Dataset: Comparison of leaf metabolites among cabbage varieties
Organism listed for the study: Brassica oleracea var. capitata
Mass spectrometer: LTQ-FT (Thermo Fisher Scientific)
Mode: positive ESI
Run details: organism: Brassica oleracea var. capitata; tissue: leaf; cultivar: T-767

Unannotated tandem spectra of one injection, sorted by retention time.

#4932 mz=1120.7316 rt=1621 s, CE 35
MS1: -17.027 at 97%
801.7882 <0.23>; 877.9071 <0.44>; 964.6702 <0.36>; 982.8624 <0.23>; 990.0109 <0.74>; 1062.7054 <0.42>; 1093.3058 <0.25>; 1098.6128 <0.54>; 1099.2324 <0.98>; 1100.1792 <1.00>

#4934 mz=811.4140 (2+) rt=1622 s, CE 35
666.1064 <0.13>; 680.1165 <0.52>; 680.9934 <0.10>; 722.6068 <0.11>; 736.6277 <1.00>; 737.4709 <0.22>; 788.3171 <0.23>; 1164.5627 <0.13>; 1165.5635 <0.13>; 1221.6055 <0.07>

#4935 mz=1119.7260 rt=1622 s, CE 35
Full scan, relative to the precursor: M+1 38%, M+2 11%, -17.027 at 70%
609.1177 <0.77>; 665.3154 <0.94>; 684.3366 <0.62>; 743.5497 <0.30>; 762.4250 <0.33>; 881.9141 <1.00>; 896.8759 <0.59>; 1091.7268 <0.80>

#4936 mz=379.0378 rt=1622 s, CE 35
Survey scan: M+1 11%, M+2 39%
310.1592 <0.49>; 311.0047 <1.00>

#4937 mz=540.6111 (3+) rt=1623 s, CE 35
238.3974 <0.12>; 378.0662 <0.15>; 405.1759 <0.15>; 414.0815 <0.16>; 429.3218 <0.11>; 443.2401 <0.20>; 522.2686 <0.36>; 612.8740 <0.29>; 679.8206 <0.13>; 736.5215 <1.00>

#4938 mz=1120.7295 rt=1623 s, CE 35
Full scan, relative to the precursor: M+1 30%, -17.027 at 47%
778.0350 <0.74>; 784.4552 <0.46>; 836.1509 <0.48>; 845.4633 <0.54>; 863.7163 <0.56>; 878.2416 <0.65>; 879.0782 <0.63>; 990.0641 <0.81>; 1007.7753 <1.00>; 1010.6245 <0.49>

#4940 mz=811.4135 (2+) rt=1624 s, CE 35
666.5131 <0.10>; 679.7864 <0.28>; 680.4585 <0.40>; 722.6862 <0.15>; 736.6078 <1.00>; 737.4886 <0.24>; 788.1148 <0.23>; 793.3059 <0.07>; 1164.5156 <0.18>; 1165.5691 <0.12>

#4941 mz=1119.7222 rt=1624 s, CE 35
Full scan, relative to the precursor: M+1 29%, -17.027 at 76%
763.7198 <0.20>; 913.4990 <0.45>; 922.9078 <0.17>; 925.7247 <0.97>; 957.2574 <0.12>; 977.6816 <0.41>; 999.5530 <1.00>; 1055.5302 <0.53>; 1092.9460 <0.87>; 1105.0327 <0.73>

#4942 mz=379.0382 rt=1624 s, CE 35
310.0522 <0.40>; 310.9623 <1.00>

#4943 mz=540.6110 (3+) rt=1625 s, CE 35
311.3033 <0.56>; 443.4982 <0.43>; 491.4443 <0.76>; 508.9451 <0.54>; 520.9800 <0.57>; 522.2310 <1.00>; 523.2199 <0.42>; 525.1972 <0.29>; 526.5570 <0.29>; 736.6640 <0.44>

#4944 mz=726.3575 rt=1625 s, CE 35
460.4480 <0.48>; 516.7802 <0.56>; 564.3021 <0.63>; 578.6384 <0.58>; 609.2917 <0.92>; 674.6182 <0.41>; 680.3865 <0.39>; 706.2247 <1.00>; 707.6956 <0.65>; 718.0159 <0.74>

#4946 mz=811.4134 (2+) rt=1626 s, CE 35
666.2169 <0.12>; 680.1542 <0.49>; 681.0050 <0.13>; 722.8384 <0.17>; 736.6714 <1.00>; 737.5594 <0.20>; 788.2643 <0.16>; 1164.4917 <0.11>; 1165.5758 <0.17>; 1222.5344 <0.07>

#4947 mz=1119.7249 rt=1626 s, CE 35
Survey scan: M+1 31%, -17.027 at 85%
556.5939 <0.66>; 652.5316 <0.47>; 691.5042 <0.47>; 693.5678 <0.41>; 759.4146 <0.35>; 793.0602 <1.00>; 820.5757 <0.49>; 828.4760 <0.50>

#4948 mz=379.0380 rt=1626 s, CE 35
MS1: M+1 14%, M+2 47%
310.0025 <0.35>; 311.0092 <1.00>

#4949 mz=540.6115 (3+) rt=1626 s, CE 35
330.8254 <0.46>; 393.2677 <0.88>; 394.6230 <0.43>; 443.0378 <0.56>; 444.8240 <0.45>; 472.0096 <0.42>; 491.3492 <0.97>; 497.1328 <0.64>; 736.2581 <1.00>; 872.3816 <0.77>

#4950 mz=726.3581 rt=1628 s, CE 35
394.1099 <0.26>; 576.1108 <0.33>; 578.5025 <0.25>; 607.3320 <0.83>; 609.3150 <1.00>; 613.5834 <0.29>; 627.7116 <0.44>; 650.2053 <0.24>; 681.8646 <0.25>; 708.4186 <0.27>

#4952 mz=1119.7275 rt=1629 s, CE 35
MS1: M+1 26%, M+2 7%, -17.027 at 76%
787.5233 <0.16>; 795.3890 <1.00>; 816.2155 <0.42>; 828.5326 <0.14>; 1067.6318 <0.83>; 1078.5946 <0.46>

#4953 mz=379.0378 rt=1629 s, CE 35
310.0182 <0.31>; 310.9995 <1.00>

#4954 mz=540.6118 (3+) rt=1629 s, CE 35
429.0737 <0.08>; 442.9810 <0.12>; 491.5330 <0.31>; 509.6201 <0.18>; 528.0000 <0.21>; 552.2353 <0.12>; 680.4191 <0.17>; 736.4943 <1.00>; 737.1307 <0.20>; 1065.4998 <0.08>

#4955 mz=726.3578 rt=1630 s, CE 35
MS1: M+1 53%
432.1815 <0.41>; 584.7443 <0.82>; 609.3585 <1.00>; 628.2191 <0.72>; 633.5132 <0.55>; 634.6908 <0.48>; 664.0878 <0.78>; 685.8060 <0.43>; 707.2026 <0.45>; 708.4333 <0.86>

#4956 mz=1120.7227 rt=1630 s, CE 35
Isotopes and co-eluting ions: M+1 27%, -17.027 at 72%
654.8394 <0.30>; 672.3131 <0.56>; 766.5440 <0.29>; 878.4888 <0.27>; 889.9458 <0.84>; 933.5981 <0.27>; 989.9329 <1.00>; 1007.6180 <0.57>; 1062.6025 <0.58>; 1093.7096 <0.24>

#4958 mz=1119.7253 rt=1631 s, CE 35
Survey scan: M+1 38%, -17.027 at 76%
852.3247 <0.75>; 853.3417 <0.29>; 957.1619 <0.56>; 1002.4043 <0.34>; 1005.5420 <0.18>; 1008.7238 <0.82>; 1010.4951 <1.00>; 1054.6815 <0.22>; 1060.8729 <0.45>; 1101.3313 <0.31>

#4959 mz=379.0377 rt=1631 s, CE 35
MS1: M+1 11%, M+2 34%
309.9692 <0.31>; 310.9608 <1.00>

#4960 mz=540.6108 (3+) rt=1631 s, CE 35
343.1949 <0.43>; 389.8571 <1.00>; 421.8387 <0.42>; 443.2881 <0.84>; 471.4595 <0.50>; 485.9843 <0.57>; 496.4008 <0.48>; 498.9655 <0.51>; 522.1896 <0.47>; 656.7736 <0.52>

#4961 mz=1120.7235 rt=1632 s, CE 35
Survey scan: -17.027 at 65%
766.9600 <0.12>; 835.5115 <0.13>; 876.1460 <0.14>; 877.9811 <0.40>; 890.0940 <0.17>; 898.0334 <0.11>; 990.0579 <1.00>; 1010.4130 <0.11>; 1093.5215 <0.21>; 1102.7107 <0.19>

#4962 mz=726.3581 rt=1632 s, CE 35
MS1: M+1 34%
413.4234 <0.59>; 458.2042 <0.70>; 489.5498 <0.61>; 528.0156 <0.75>; 563.1098 <1.00>; 564.1432 <0.82>; 596.2950 <0.45>; 627.9849 <0.61>; 685.3444 <0.60>; 708.3375 <0.88>

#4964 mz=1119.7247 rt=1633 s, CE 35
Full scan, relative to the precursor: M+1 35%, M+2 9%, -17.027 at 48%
491.2758 <1.00>; 519.0321 <0.19>; 751.3338 <0.49>; 834.2241 <0.55>; 896.9552 <0.85>; 939.5906 <0.36>; 1009.9011 <0.29>; 1091.8147 <0.47>

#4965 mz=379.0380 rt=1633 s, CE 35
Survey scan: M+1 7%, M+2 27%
310.0053 <0.30>; 310.9843 <1.00>

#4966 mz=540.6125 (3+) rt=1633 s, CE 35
366.1450 <0.34>; 377.8606 <0.37>; 429.3514 <1.00>; 443.2521 <0.41>; 491.4877 <0.62>; 505.8223 <0.60>; 522.6918 <0.74>; 532.3828 <0.33>; 649.3520 <0.27>; 679.4699 <0.51>

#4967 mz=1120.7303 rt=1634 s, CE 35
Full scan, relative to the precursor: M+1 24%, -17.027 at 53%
553.8513 <0.15>; 745.6662 <0.11>; 778.1659 <0.12>; 878.2040 <0.23>; 889.8352 <0.26>; 897.8357 <0.13>; 989.9905 <1.00>; 1085.7886 <0.08>; 1093.9259 <0.17>; 1105.8491 <0.20>

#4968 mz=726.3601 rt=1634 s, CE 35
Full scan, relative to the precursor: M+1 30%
349.1287 <0.42>; 549.5489 <0.43>; 563.4084 <0.88>; 564.3551 <0.49>; 609.3632 <0.70>; 622.0561 <0.62>; 658.2203 <0.39>; 673.1001 <0.44>; 679.3225 <0.36>; 708.4057 <1.00>

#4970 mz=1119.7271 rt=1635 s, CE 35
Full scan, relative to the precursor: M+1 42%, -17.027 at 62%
334.2122 <0.39>; 357.0464 <0.42>; 990.1305 <0.76>; 1029.3142 <0.68>; 1061.4436 <0.91>; 1090.7456 <0.62>; 1092.9851 <0.46>; 1095.7975 <0.61>; 1100.6794 <1.00>

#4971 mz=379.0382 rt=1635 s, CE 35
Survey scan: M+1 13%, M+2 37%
310.0504 <0.37>; 310.9603 <1.00>

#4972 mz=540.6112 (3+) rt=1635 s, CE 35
465.3695 <0.37>; 466.6740 <0.70>; 479.2642 <1.00>; 492.1725 <0.46>; 509.5189 <0.19>; 519.9955 <0.65>; 526.1238 <0.38>; 531.8859 <0.23>; 679.7297 <0.57>; 809.3624 <0.32>

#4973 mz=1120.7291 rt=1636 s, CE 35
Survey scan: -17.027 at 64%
758.2469 <0.54>; 778.0399 <0.33>; 837.8844 <0.36>; 877.8662 <0.80>; 889.9437 <1.00>; 925.5951 <0.48>; 990.1029 <0.64>; 994.4316 <0.46>; 1010.4364 <0.42>; 1093.7317 <0.68>

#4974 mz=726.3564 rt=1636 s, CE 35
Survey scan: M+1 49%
214.9771 <0.37>; 521.8671 <0.39>; 564.0734 <1.00>; 572.5142 <0.33>; 609.2817 <0.74>; 612.4630 <0.39>; 628.7326 <0.43>; 641.6404 <0.35>; 656.2722 <0.41>; 665.8185 <0.56>

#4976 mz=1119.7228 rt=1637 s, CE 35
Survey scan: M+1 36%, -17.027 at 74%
535.0007 <0.20>; 664.2426 <1.00>; 736.3915 <0.71>; 745.5956 <0.54>; 990.5764 <0.29>; 1007.3849 <0.39>; 1009.6545 <0.66>; 1022.6025 <0.20>; 1043.3702 <0.84>; 1102.3655 <0.24>

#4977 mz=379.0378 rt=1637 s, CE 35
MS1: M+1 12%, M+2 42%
309.9166 <0.29>; 310.9303 <1.00>

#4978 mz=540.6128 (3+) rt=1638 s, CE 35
315.2547 <0.46>; 462.3671 <0.29>; 497.3252 <0.28>; 499.2170 <0.31>; 506.2365 <0.54>; 509.8781 <1.00>; 522.4882 <0.54>; 523.5410 <0.43>; 736.2043 <0.97>; 1221.6270 <0.46>

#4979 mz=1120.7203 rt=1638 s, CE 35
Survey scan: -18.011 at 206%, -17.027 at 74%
717.5096 <0.12>; 765.7910 <0.21>; 863.4404 <0.18>; 879.2686 <0.30>; 889.8363 <0.62>; 930.4653 <0.14>; 932.5693 <0.16>; 990.0144 <1.00>; 1084.4285 <0.18>; 1093.7230 <0.20>

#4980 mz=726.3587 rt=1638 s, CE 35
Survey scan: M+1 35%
477.5444 <0.26>; 514.2091 <0.38>; 566.4371 <0.20>; 590.6856 <0.18>; 597.0690 <0.29>; 609.0517 <0.77>; 627.2342 <0.43>; 646.5690 <0.23>; 649.2745 <0.24>; 708.3814 <1.00>

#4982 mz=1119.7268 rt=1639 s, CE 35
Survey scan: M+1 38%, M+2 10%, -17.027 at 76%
636.2928 <0.12>; 663.0255 <0.10>; 925.2281 <0.12>; 956.4148 <0.40>; 1008.5117 <0.08>; 1099.9105 <1.00>; 1101.7351 <0.06>

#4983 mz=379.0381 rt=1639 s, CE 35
310.0040 <0.30>; 310.9741 <1.00>

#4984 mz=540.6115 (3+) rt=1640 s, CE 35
491.3736 <0.08>; 509.8865 <0.08>; 525.8986 <0.12>; 680.0515 <0.06>; 736.5532 <1.00>

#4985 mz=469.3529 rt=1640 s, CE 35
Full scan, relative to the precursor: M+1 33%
245.1189 <0.21>; 265.1115 <0.12>; 294.3209 <0.22>; 328.2287 <0.13>; 338.0802 <0.17>; 423.5022 <0.22>; 436.5302 <0.17>; 451.1703 <1.00>; 454.8566 <0.25>; 460.8095 <0.25>

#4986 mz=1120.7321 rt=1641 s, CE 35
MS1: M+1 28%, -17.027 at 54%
765.4603 <0.33>; 790.0352 <0.40>; 810.6218 <0.37>; 877.9507 <0.69>; 889.7532 <0.31>; 890.4435 <0.30>; 990.0439 <1.00>; 1007.7443 <0.27>; 1076.6742 <0.39>; 1093.8187 <0.80>

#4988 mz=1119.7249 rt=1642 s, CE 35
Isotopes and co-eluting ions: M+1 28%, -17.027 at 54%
409.2629 <0.11>; 666.5915 <0.16>; 779.3290 <0.20>; 837.6816 <1.00>; 910.5714 <0.08>; 938.7544 <0.22>

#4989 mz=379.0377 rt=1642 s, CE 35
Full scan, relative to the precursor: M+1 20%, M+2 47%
309.9721 <0.34>; 310.9447 <1.00>

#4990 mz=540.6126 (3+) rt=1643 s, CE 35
232.0719 <0.49>; 253.2899 <0.85>; 411.2855 <0.97>; 415.2233 <0.98>; 443.2051 <0.46>; 476.0717 <0.79>; 521.5989 <0.41>; 522.4202 <1.00>; 697.5591 <0.53>; 994.3244 <0.39>

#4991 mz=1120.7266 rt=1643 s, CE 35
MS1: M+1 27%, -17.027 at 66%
666.0691 <0.23>; 693.2848 <0.20>; 766.1509 <0.20>; 878.0978 <0.29>; 890.0739 <0.26>; 949.0266 <0.14>; 990.0128 <1.00>; 1021.5203 <0.17>; 1062.8270 <0.13>; 1093.5940 <0.26>

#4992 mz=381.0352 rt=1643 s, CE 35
312.0240 <0.35>; 312.9817 <1.00>

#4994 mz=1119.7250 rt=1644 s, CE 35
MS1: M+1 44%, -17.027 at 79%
761.8033 <0.23>; 763.6080 <0.50>; 855.5106 <1.00>; 866.6163 <0.30>; 896.6726 <0.24>; 910.7112 <0.54>; 948.9829 <0.60>; 988.2709 <0.49>; 1064.3707 <0.22>; 1082.7173 <0.54>

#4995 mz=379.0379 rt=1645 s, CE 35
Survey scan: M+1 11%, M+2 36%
309.9901 <0.32>; 310.9636 <1.00>

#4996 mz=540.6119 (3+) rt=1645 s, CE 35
219.2747 <0.35>; 369.2645 <0.21>; 429.2774 <0.23>; 441.3610 <0.23>; 443.2366 <1.00>; 456.1895 <0.17>; 509.6826 <0.29>; 512.0274 <0.16>; 522.9906 <0.37>; 727.8986 <0.19>

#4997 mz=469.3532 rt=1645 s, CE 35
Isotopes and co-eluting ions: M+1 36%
313.0627 <0.32>; 352.0399 <0.16>; 423.3883 <0.27>; 425.1643 <0.33>; 427.6797 <0.18>; 432.8852 <0.18>; 439.8798 <0.21>; 451.2317 <1.00>; 452.1269 <0.29>; 453.2659 <0.13>

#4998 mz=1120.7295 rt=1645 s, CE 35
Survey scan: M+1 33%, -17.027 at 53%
638.3649 <0.29>; 645.9783 <0.37>; 661.2604 <0.52>; 665.8561 <0.80>; 765.9922 <0.33>; 877.9828 <0.52>; 989.9753 <1.00>; 1010.6237 <0.85>; 1025.7515 <0.30>; 1093.5635 <0.81>

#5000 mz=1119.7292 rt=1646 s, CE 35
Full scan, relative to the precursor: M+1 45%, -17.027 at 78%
713.1929 <0.17>; 799.3817 <0.07>; 811.5032 <0.13>; 848.9524 <0.07>; 912.0498 <0.17>; 940.0225 <0.08>; 1005.0323 <0.08>; 1032.1968 <0.19>; 1088.0775 <0.10>; 1102.2917 <1.00>

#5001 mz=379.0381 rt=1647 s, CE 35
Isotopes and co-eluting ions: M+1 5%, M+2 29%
309.9802 <0.27>; 310.9528 <1.00>

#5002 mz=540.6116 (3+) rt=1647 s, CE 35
378.0576 <0.63>; 379.0203 <0.69>; 429.1422 <0.92>; 496.5170 <0.54>; 508.9390 <1.00>; 513.9395 <0.61>; 522.5393 <0.86>; 524.2947 <0.44>; 528.7283 <0.48>; 736.7740 <0.66>

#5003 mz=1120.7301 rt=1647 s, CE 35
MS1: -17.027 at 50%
651.4025 <0.16>; 677.8773 <0.16>; 765.7224 <0.34>; 778.2357 <0.48>; 958.6810 <0.16>; 964.5410 <0.26>; 990.2042 <1.00>; 1007.5424 <0.25>; 1010.5098 <0.26>; 1093.7062 <0.39>

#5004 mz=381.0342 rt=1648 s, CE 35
311.9993 <0.32>; 312.9982 <1.00>

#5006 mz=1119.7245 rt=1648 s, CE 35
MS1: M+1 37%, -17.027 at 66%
590.3796 <0.14>; 619.3071 <0.09>; 756.4141 <0.31>; 794.7014 <0.07>; 939.3876 <0.24>; 1065.3407 <0.30>; 1081.8695 <1.00>

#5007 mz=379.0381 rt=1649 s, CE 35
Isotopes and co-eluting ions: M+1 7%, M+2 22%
310.0005 <0.33>; 310.9659 <1.00>

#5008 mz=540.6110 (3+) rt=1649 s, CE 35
216.8382 <0.12>; 250.1638 <0.14>; 429.3589 <0.48>; 442.9738 <0.69>; 491.6345 <0.40>; 495.0586 <0.29>; 519.4105 <0.19>; 522.1130 <1.00>; 523.1093 <0.29>; 736.3787 <0.41>

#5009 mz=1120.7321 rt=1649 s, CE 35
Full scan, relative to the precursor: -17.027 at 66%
758.0599 <0.18>; 890.3690 <0.28>; 964.7360 <0.25>; 989.9915 <1.00>; 1007.5444 <0.25>; 1010.6831 <0.21>; 1050.2163 <0.18>; 1062.6826 <0.15>; 1093.6082 <0.51>; 1103.5808 <0.17>

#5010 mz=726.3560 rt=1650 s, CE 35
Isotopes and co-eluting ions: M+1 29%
213.2436 <0.27>; 371.3003 <0.21>; 378.0698 <0.20>; 490.2632 <0.20>; 575.5634 <0.15>; 609.2514 <0.52>; 640.9031 <0.20>; 673.8001 <0.20>; 698.3709 <0.28>; 708.3514 <1.00>

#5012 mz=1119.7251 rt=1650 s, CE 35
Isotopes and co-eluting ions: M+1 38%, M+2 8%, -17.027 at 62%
635.0814 <0.47>; 755.9076 <0.68>; 844.5300 <0.44>; 877.3037 <0.63>; 913.4656 <0.70>; 917.7161 <0.65>; 1049.8358 <0.41>; 1061.8479 <1.00>; 1075.9797 <0.82>; 1083.4277 <0.57>

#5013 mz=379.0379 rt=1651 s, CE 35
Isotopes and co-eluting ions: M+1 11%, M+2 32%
309.9918 <0.31>; 310.9978 <1.00>

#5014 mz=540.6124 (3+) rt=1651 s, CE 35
226.9665 <0.42>; 327.2089 <0.64>; 415.5322 <0.55>; 443.1539 <1.00>; 447.2139 <0.67>; 510.4294 <0.47>; 522.3624 <0.56>; 531.8854 <0.92>; 645.8473 <0.71>; 679.9815 <0.70>

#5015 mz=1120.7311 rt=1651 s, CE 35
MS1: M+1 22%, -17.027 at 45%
410.9321 <0.37>; 563.6788 <0.39>; 878.0624 <0.75>; 957.9745 <0.39>; 989.5510 <0.64>; 990.1952 <0.41>; 994.6621 <0.76>; 1007.6864 <1.00>; 1077.4727 <0.53>; 1093.5137 <0.93>

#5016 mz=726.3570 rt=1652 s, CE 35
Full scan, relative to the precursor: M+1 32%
299.0783 <0.21>; 416.4467 <0.28>; 461.4707 <0.36>; 607.8266 <0.22>; 609.2211 <0.42>; 628.5139 <0.40>; 652.8452 <0.27>; 681.2953 <0.55>; 690.4670 <0.19>; 707.9871 <1.00>

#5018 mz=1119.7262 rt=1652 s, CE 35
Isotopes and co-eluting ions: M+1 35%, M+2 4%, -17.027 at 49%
768.6179 <0.57>; 795.2461 <1.00>; 1060.4590 <0.94>; 1101.4734 <0.96>

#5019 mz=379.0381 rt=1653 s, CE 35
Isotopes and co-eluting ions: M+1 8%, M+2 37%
310.0107 <0.29>; 310.9814 <1.00>

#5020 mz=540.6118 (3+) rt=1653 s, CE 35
251.5396 <0.42>; 309.8569 <0.24>; 342.2654 <0.55>; 355.1973 <0.56>; 375.1381 <0.30>; 379.7339 <0.39>; 448.1523 <0.29>; 491.2876 <0.52>; 513.3885 <0.25>; 736.2661 <1.00>

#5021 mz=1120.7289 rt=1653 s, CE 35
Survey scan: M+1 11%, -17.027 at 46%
541.3991 <0.12>; 778.2743 <0.14>; 798.4075 <0.19>; 805.8785 <0.23>; 878.0758 <0.20>; 890.1184 <0.28>; 896.3114 <0.13>; 989.9963 <0.97>; 994.6860 <0.22>; 1007.4713 <1.00>

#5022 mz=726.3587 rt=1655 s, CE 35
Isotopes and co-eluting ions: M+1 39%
363.0482 <0.85>; 462.8651 <0.39>; 568.4803 <0.48>; 597.1636 <0.57>; 609.3438 <0.37>; 640.6788 <0.77>; 679.6871 <0.48>; 691.0414 <0.34>; 707.3926 <0.40>; 708.2736 <1.00>

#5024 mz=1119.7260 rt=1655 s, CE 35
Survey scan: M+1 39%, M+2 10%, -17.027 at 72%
484.2643 <0.13>; 528.4272 <0.11>; 539.4643 <0.15>; 680.9783 <0.10>; 794.2186 <0.12>; 847.7913 <0.45>; 1015.6396 <0.15>; 1087.2552 <0.41>; 1088.9386 <0.25>; 1102.4661 <1.00>

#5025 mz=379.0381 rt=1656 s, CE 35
309.9910 <0.31>; 310.9400 <1.00>

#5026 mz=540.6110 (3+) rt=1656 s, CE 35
380.1429 <0.05>; 409.2223 <0.04>; 412.8706 <0.06>; 415.4154 <0.06>; 466.6319 <0.06>; 475.2886 <0.09>; 480.4225 <0.04>; 491.1600 <0.15>; 736.6507 <1.00>; 791.6705 <0.04>

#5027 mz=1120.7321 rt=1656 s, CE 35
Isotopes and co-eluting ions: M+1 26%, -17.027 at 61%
766.9910 <0.20>; 836.2208 <0.19>; 877.7065 <0.20>; 890.1296 <0.11>; 969.9185 <0.09>; 989.8228 <1.00>; 994.7537 <0.12>; 1007.7100 <0.29>; 1093.6187 <0.25>; 1102.5477 <0.07>

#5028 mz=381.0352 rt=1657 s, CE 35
311.9698 <0.29>; 312.9690 <1.00>

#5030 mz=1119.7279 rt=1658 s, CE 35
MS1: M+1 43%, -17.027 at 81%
486.3853 <0.42>; 583.4510 <0.42>; 1005.0852 <1.00>; 1083.1167 <0.14>; 1091.5425 <0.51>; 1094.5769 <0.53>

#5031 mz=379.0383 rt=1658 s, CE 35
309.9926 <0.32>; 310.9752 <1.00>

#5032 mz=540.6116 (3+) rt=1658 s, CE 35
378.3199 <0.03>; 413.3380 <0.04>; 415.0596 <0.03>; 489.3767 <0.06>; 491.5726 <0.09>; 509.5645 <0.05>; 510.1851 <0.08>; 525.8417 <0.04>; 680.0070 <0.11>; 736.7065 <1.00>

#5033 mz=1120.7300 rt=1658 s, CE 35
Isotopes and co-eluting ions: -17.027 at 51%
469.4589 <0.10>; 559.7594 <0.11>; 745.9677 <0.22>; 790.1093 <0.32>; 890.0071 <0.43>; 958.2341 <0.16>; 982.6880 <0.20>; 990.0415 <1.00>; 1062.5925 <0.32>; 1093.6193 <0.24>

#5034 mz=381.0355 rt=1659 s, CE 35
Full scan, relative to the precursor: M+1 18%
311.9620 <0.32>; 312.9623 <1.00>

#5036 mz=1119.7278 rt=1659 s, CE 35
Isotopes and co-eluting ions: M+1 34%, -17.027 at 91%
649.4502 <0.22>; 664.0865 <0.56>; 722.6107 <0.28>; 984.9930 <0.25>; 1055.1932 <0.49>; 1059.4170 <0.28>; 1094.9629 <1.00>

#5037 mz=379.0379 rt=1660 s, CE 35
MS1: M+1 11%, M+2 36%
309.9820 <0.29>; 310.9739 <1.00>

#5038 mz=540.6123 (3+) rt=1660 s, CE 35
373.5359 <0.60>; 409.9272 <0.73>; 437.9650 <0.49>; 471.2732 <0.46>; 482.7738 <0.57>; 512.2209 <0.44>; 522.4294 <0.60>; 523.2834 <1.00>; 529.7309 <0.79>; 936.8102 <0.59>

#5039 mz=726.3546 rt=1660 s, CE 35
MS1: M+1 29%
489.6883 <0.28>; 543.1295 <0.41>; 554.2810 <0.43>; 561.3606 <0.33>; 564.1612 <0.30>; 609.2010 <0.83>; 628.3112 <0.41>; 643.1959 <0.29>; 679.7735 <0.37>; 708.4780 <1.00>

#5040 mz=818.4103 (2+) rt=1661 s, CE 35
665.9148 <0.17>; 680.0166 <0.48>; 722.6561 <0.17>; 736.2959 <0.54>; 736.9802 <0.20>; 778.1315 <0.34>; 786.5914 <1.00>; 1065.5610 <0.17>; 1164.5785 <0.46>; 1165.6226 <0.19>

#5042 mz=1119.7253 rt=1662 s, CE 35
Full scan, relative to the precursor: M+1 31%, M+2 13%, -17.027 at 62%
841.0056 <0.77>; 891.2490 <1.00>; 1021.5726 <0.84>; 1043.2407 <0.53>; 1097.3888 <0.21>

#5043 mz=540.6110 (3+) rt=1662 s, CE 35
250.2934 <0.65>; 276.1669 <0.52>; 331.3630 <0.45>; 379.1863 <0.48>; 484.4286 <1.00>; 497.2446 <0.29>; 509.8098 <0.56>; 512.1247 <0.68>; 524.9457 <0.33>; 1182.3871 <0.66>

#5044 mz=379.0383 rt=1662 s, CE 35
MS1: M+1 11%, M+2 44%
309.9594 <0.31>; 310.9614 <1.00>

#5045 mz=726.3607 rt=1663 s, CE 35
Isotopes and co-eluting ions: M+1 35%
326.8724 <0.18>; 442.3931 <0.22>; 514.4794 <0.24>; 547.8674 <0.25>; 611.7308 <0.20>; 613.5461 <0.35>; 628.3047 <0.20>; 640.2861 <0.62>; 708.4728 <1.00>; 714.4166 <0.26>

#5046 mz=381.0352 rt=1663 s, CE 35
311.9990 <0.30>; 312.9955 <1.00>

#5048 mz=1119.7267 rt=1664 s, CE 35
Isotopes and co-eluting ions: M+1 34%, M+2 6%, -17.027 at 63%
580.5585 <0.15>; 777.3805 <0.12>; 956.9991 <0.10>; 1098.2230 <1.00>; 1101.2551 <0.03>

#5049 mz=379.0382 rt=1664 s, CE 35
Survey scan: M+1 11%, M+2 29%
309.9618 <0.34>; 310.9567 <1.00>

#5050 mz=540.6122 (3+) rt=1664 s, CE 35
259.4061 <0.50>; 369.7930 <0.79>; 414.9490 <0.39>; 467.0906 <0.27>; 485.1376 <0.34>; 496.9600 <1.00>; 505.3135 <0.35>; 524.0961 <0.48>; 556.4518 <0.65>; 808.7435 <0.31>

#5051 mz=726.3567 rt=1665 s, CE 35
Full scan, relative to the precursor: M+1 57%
493.2126 <0.41>; 513.1275 <0.28>; 564.7327 <0.42>; 593.4186 <0.32>; 609.3429 <0.96>; 622.0445 <0.26>; 660.8724 <0.68>; 669.0395 <0.50>; 696.6277 <1.00>; 708.1089 <0.63>

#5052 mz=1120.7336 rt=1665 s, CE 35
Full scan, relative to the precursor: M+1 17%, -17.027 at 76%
778.0319 <0.31>; 810.6183 <0.27>; 863.5824 <0.12>; 878.1254 <0.20>; 879.0638 <0.16>; 879.7677 <0.25>; 890.0142 <0.21>; 989.9653 <1.00>; 994.3971 <0.20>; 1093.5400 <0.20>

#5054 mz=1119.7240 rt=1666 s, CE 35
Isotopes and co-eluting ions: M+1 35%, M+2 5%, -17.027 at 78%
485.2202 <0.52>; 655.2167 <1.00>; 933.9678 <0.60>; 959.4750 <0.33>; 962.2290 <0.11>; 988.5066 <0.62>; 1101.4238 <0.10>

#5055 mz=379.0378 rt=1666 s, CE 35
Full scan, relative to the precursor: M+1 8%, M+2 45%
309.9212 <0.33>; 311.0068 <1.00>

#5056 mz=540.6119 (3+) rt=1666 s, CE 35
404.7978 <0.04>; 456.3493 <0.07>; 491.6193 <0.32>; 495.4343 <0.04>; 497.8041 <0.04>; 509.7724 <0.14>; 523.2074 <0.04>; 525.8606 <0.18>; 529.8790 <0.06>; 736.6347 <1.00>

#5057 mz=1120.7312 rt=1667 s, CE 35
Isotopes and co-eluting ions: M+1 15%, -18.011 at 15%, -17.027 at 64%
434.3415 <0.18>; 739.4755 <0.13>; 878.0273 <0.21>; 879.7704 <0.19>; 890.1389 <0.20>; 958.6552 <0.18>; 988.4441 <0.23>; 989.9532 <1.00>; 1007.6169 <0.57>; 1093.4597 <0.34>

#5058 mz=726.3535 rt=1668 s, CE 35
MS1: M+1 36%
532.0008 <0.51>; 609.1250 <0.44>; 622.3921 <1.00>; 627.3751 <0.40>; 644.7748 <0.40>; 670.5789 <0.45>; 680.4939 <0.85>; 708.1356 <0.81>; 709.4802 <0.38>; 717.7573 <0.43>

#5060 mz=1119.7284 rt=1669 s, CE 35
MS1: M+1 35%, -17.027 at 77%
670.6758 <0.24>; 679.3515 <0.50>; 821.2185 <1.00>; 877.4432 <0.13>; 942.5775 <0.50>; 1001.6265 <0.38>; 1061.7327 <0.32>; 1087.6681 <0.15>; 1091.7415 <0.25>; 1099.2977 <0.35>

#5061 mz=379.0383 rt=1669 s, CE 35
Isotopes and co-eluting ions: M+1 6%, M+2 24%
310.0409 <0.36>; 311.0288 <1.00>

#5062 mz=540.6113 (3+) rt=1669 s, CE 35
252.9917 <0.51>; 301.3267 <0.19>; 371.0145 <0.19>; 391.3044 <0.20>; 491.3436 <0.33>; 516.9494 <0.36>; 519.8318 <0.34>; 522.8431 <0.63>; 523.6070 <0.67>; 736.2762 <1.00>

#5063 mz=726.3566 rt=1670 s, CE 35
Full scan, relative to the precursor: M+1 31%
366.3704 <0.14>; 395.0853 <0.13>; 463.2795 <0.14>; 527.4841 <0.16>; 535.3516 <0.15>; 546.1351 <0.11>; 605.3021 <0.15>; 609.4160 <1.00>; 622.3416 <0.43>; 708.0799 <0.23>

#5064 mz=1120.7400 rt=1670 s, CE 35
666.2166 <0.20>; 766.9384 <0.17>; 878.0175 <0.19>; 890.0095 <0.41>; 958.4574 <0.15>; 990.0569 <1.00>; 994.5952 <0.17>; 1007.8717 <0.43>; 1080.2186 <0.14>; 1093.6410 <0.30>

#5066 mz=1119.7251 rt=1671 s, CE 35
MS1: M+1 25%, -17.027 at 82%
744.1398 <0.26>; 891.6584 <0.10>; 957.4532 <0.26>; 962.6111 <0.09>; 964.6980 <1.00>; 1014.0034 <0.41>; 1023.5647 <0.41>; 1081.7213 <0.23>; 1083.5005 <0.44>

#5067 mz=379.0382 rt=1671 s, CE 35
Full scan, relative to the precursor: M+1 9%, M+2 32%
309.9814 <0.36>; 310.9628 <1.00>

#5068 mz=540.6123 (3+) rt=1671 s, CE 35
281.4711 <0.22>; 285.2122 <0.26>; 313.8852 <0.22>; 339.1882 <0.51>; 389.0732 <0.37>; 476.7249 <1.00>; 484.5305 <0.21>; 491.3891 <0.88>; 493.9023 <0.95>; 525.1133 <0.61>

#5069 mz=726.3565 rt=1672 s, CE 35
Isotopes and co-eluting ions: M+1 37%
430.2247 <0.21>; 453.3428 <0.22>; 496.1985 <0.22>; 595.2675 <0.59>; 607.4670 <0.20>; 609.3137 <1.00>; 628.3188 <0.53>; 659.8306 <0.33>; 679.7018 <0.23>; 690.2676 <0.34>

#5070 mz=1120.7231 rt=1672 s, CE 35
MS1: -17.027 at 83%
402.2444 <0.22>; 563.4681 <0.30>; 778.1677 <0.34>; 878.2523 <0.83>; 881.7211 <0.48>; 890.0004 <0.28>; 989.5997 <0.25>; 1007.8243 <1.00>; 1025.8054 <0.28>; 1089.8335 <0.28>

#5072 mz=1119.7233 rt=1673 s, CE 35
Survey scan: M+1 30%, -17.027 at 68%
519.2069 <0.12>; 799.7604 <0.03>; 860.3441 <0.17>; 916.1063 <0.12>; 1041.2351 <0.08>; 1073.9255 <1.00>; 1091.8042 <0.08>

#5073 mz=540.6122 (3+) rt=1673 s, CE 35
327.2129 <0.68>; 379.3379 <0.51>; 449.6683 <0.42>; 466.9507 <0.60>; 473.5222 <0.62>; 505.8804 <0.40>; 523.6470 <0.89>; 582.7413 <0.40>; 736.7360 <1.00>; 801.3537 <0.39>
